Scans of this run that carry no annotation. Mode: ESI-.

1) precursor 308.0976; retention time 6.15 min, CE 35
87.0072 100
98.0596 16
170.0444 11
126.0546 2
100.0389 2
59.0125 1
101.0231 1
119.0335 1

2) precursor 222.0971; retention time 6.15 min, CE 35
60.9916 100
101.0229 38
73.0280 38
71.0124 13
59.9838 12
166.0531 11
130.0491 10
59.0123 8
56.9943 7
87.0071 6
57.0330 5
83.0124 5
114.9628 3
94.0599 2
74.9660 2
88.8783 2

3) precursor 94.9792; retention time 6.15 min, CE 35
76.9685 100
94.9791 47
77.9681 1

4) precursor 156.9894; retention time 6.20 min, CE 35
101.0228 100
73.0281 25
71.0123 23
57.0331 10
83.0123 8
130.0393 4
113.0597 4
59.9839 3
114.0293 3
97.0024 3
123.9446 3
59.0121 2
56.9943 2
58.0722 2

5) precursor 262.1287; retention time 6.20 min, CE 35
101.0229 100
71.0123 16
73.0280 15
146.0806 12
124.0057 10
59.0124 6
83.0123 6
57.0330 4
79.9559 1
204.9108 1

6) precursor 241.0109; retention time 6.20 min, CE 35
101.0229 100
71.0123 16
73.0280 15
153.0309 7
83.0123 6
112.9994 6
57.0330 6
74.9663 3
59.0125 2
155.0108 1
132.9354 1
95.9844 1
97.9821 1
215.2062 1

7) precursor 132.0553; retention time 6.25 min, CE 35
91.0285 100
65.0129 97
106.0393 89
107.0236 44
92.0128 36
122.0674 35
69.0913 32
71.0123 31

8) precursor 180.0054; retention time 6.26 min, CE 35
124.0059 100
79.9558 9
71.0122 1

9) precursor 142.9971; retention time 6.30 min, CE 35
59.0124 100
118.0397 76
71.0124 68
115.0021 38
101.0593 25
87.0073 23
56.9943 23
60.9916 13
99.0799 11
83.0486 10
100.9839 9
128.1594 7

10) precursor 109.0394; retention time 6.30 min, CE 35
83.0123 100
71.0123 9
65.9704 6
63.9071 5

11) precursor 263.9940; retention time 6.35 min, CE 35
124.0059 100
79.9557 5
126.0016 2

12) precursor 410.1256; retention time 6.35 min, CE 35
124.0059 100
79.9557 4
126.0018 1

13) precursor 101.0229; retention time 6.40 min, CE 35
56.9943 100
71.0122 81
101.0229 55
73.0281 41
60.9915 40
76.0530 26

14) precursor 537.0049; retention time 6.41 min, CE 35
124.0059 100
286.9772 4
79.9556 1

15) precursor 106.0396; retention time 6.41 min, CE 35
106.0395 100
65.0130 18
79.9558 12
64.0178 9
80.9637 2

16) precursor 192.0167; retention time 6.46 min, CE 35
81.0444 100
82.0477 62
72.9914 53
103.0029 38
113.0299 34
80.0364 34
100.8717 34

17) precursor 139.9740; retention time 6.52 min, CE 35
97.0028 100
95.9845 90
60.9917 24
125.9725 17
73.0280 17

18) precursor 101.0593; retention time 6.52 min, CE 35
59.0123 100
59.0062 84
56.1862 72
84.6534 71
61.0409 69

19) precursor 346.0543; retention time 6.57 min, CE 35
78.9575 100
96.9681 37
134.0456 15
150.9786 5
346.0549 4
210.9999 3
138.9786 2
192.9894 2

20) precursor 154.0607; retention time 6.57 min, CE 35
154.0606 100
93.0443 35
137.0341 34
110.0708 14
72.0076 7
108.0552 7
136.0500 6
81.0443 5
80.0366 4
67.0286 3
109.0390 3
72.9680 2
118.0393 1
151.0363 1
138.0372 1
111.0744 1
74.0230 1
94.0480 1
142.1141 1
71.9699 1
82.0158 1
97.9047 1

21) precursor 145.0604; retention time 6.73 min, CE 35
145.0603 100
127.0498 82
128.0338 34
109.0392 19
84.0440 18
125.0342 15
101.0706 14
74.0232 8
107.0235 6
72.0076 5
82.0283 5
98.0232 4
97.0392 3
86.0234 3
99.0549 3
71.0123 2
58.0283 2
72.9915 2
70.0282 1
129.0369 1
67.0285 1
72.0439 1
126.0373 1

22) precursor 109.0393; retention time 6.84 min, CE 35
83.0123 100
71.0123 21
67.0286 12
83.0486 8
86.0738 7
72.0077 7

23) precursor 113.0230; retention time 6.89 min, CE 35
87.0073 100
71.0123 41
71.0488 27
87.0346 15
86.0314 14
59.0125 11
86.0229 8
88.0388 7
59.9838 6
72.9917 5
98.0236 4

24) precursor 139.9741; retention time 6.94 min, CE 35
73.0279 100
95.9842 65
78.9576 58
113.9330 34
78.9972 20

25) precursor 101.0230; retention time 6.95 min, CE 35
72.0077 100
74.0231 75
59.0124 24
54.2712 17
55.6043 13

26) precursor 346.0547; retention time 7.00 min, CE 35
78.9575 100
96.9681 36
134.0457 14
150.9787 5
346.0546 4
211.0002 2
138.9785 2
192.9892 2

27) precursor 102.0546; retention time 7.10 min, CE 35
72.0076 100
74.0233 96

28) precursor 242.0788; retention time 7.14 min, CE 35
78.9576 100
169.0453 54
168.0416 39
88.0389 36
152.9944 20
153.9978 12
127.0496 9
172.0081 5
199.1072 4
114.0544 4
145.0601 4
130.0602 4
184.9156 4
74.0221 3
214.1530 3
152.9837 3
183.0174 3
139.8625 3

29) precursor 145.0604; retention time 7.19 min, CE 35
102.0545 100
128.0338 78
145.0603 69
127.0498 60
109.0392 15
125.0341 12
101.0706 11
84.0439 10
74.0233 7
107.0237 5
71.0123 4
72.0077 3
97.0391 3
86.0231 3
82.0284 3
98.0233 3
67.0287 2
99.0547 2
61.0129 1
70.0283 1
58.0285 1
108.9343 1

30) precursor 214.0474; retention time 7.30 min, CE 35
140.0103 100
78.9575 70
214.0474 33
152.9943 22
171.0052 2

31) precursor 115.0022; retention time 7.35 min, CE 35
71.0124 100
72.0157 20
115.0021 13
71.0487 8
72.0076 5
87.0072 5
73.0109 3
59.0123 3
60.9442 1
81.8758 1
75.9971 1

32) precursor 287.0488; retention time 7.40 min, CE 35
132.0287 100
88.0389 20
115.0027 6
166.0175 3

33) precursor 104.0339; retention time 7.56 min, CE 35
72.0076 100
74.0232 95
104.0337 64
85.9996 2

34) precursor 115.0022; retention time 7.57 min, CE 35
60.9917 100
73.0280 72
72.9683 29
71.0124 16
99.9243 15
74.0231 14
95.9843 11
73.0190 10
72.0076 9
99.0074 9
90.0082 6
72.0155 5
87.0075 5
94.9916 4
59.0124 4
74.0314 4
64.0178 3

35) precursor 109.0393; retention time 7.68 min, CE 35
78.9576 100
83.0123 65
68.0490 13
70.0282 8
71.0123 8
55.0175 5
98.0693 4
67.0172 4

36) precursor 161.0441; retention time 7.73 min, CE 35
140.9768 100
122.9663 88
96.9648 78
56.9943 69
121.0503 43
82.0395 30
122.9840 22
80.0100 19
121.0392 17
120.0554 15
76.9673 13
118.0022 12
122.0700 12
58.9204 11

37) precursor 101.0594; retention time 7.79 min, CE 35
57.0331 100
59.0124 48
72.0075 38
74.0231 32
85.0285 14
62.0640 12

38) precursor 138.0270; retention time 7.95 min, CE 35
78.9576 100
73.0279 6

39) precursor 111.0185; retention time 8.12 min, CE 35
111.0185 100
83.0123 16
78.9576 10
68.0126 4
67.0175 3
81.9358 3
87.9561 3

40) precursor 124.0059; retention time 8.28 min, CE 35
124.0060 100
79.9558 45
78.9574 4
82.0284 4
82.0395 3
64.9653 2

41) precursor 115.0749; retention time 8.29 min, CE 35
71.0123 100
115.0748 52
71.0487 13
59.0123 4
99.9242 4
72.0156 4
87.0071 4
110.8946 2
84.1054 2
98.0527 2
108.9656 2

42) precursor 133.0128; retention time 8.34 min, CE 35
115.0021 100
71.0123 43
133.0127 38
72.9916 10
89.0229 8
116.0055 7
72.0157 2
87.0070 1

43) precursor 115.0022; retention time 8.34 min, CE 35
71.0124 100
115.0022 13
71.0488 4
72.0157 2
59.0122 1

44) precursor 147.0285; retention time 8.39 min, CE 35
147.0277 100
129.0179 71
87.0073 59
85.0280 32
65.0130 30
106.0399 25
105.0447 25
64.0180 20

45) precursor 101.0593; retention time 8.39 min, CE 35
59.0123 100
78.9575 93
84.0653 60

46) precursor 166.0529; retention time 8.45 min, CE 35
166.0528 100
79.9558 39
80.9636 3
68.9942 2
78.9578 1

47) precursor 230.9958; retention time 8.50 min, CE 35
151.0385 100
230.9959 18
107.0487 12
95.9508 3
96.9681 2
187.0053 2
79.9559 2
80.9637 2
78.9575 1

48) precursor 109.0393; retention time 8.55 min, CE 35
78.9578 100
83.0125 93
83.0487 72
68.0127 72
67.0174 54

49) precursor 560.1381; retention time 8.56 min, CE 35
196.0714 100
113.0341 89
214.0820 77
225.0063 51
345.0486 29
179.0445 24
96.0076 24
96.9586 18
285.0273 15
197.0551 14
205.0707 13
348.1289 12
445.1127 8
101.0228 7
153.0654 7
78.9574 7
163.0601 6
462.1702 6
99.0550 5
59.0123 4
89.0229 4
80.9637 4
71.0124 4
480.1811 3
111.0548 3
131.0449 3
137.0337 3
155.0452 2

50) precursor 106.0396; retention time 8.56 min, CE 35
106.0395 100
65.0130 23
64.0178 8
74.0146 1

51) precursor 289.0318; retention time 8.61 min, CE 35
96.9681 100
78.9575 20
133.0125 6
199.0002 4
138.9787 2
115.0021 2
101.0230 1

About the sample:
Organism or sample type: Mus musculus
MS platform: Thermo Q Exactive Orbitrap
Study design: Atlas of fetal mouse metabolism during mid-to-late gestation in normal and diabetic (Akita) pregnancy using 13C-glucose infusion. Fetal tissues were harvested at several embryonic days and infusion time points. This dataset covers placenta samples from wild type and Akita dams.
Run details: genotype: Akita (diabetic dam); material: placenta; method: HILIC, polarity switching, 13C-glucose tracing; chromatography: HILIC; SeQuant ZIC-HILIC (150 x 2.1mm,5um)
Title: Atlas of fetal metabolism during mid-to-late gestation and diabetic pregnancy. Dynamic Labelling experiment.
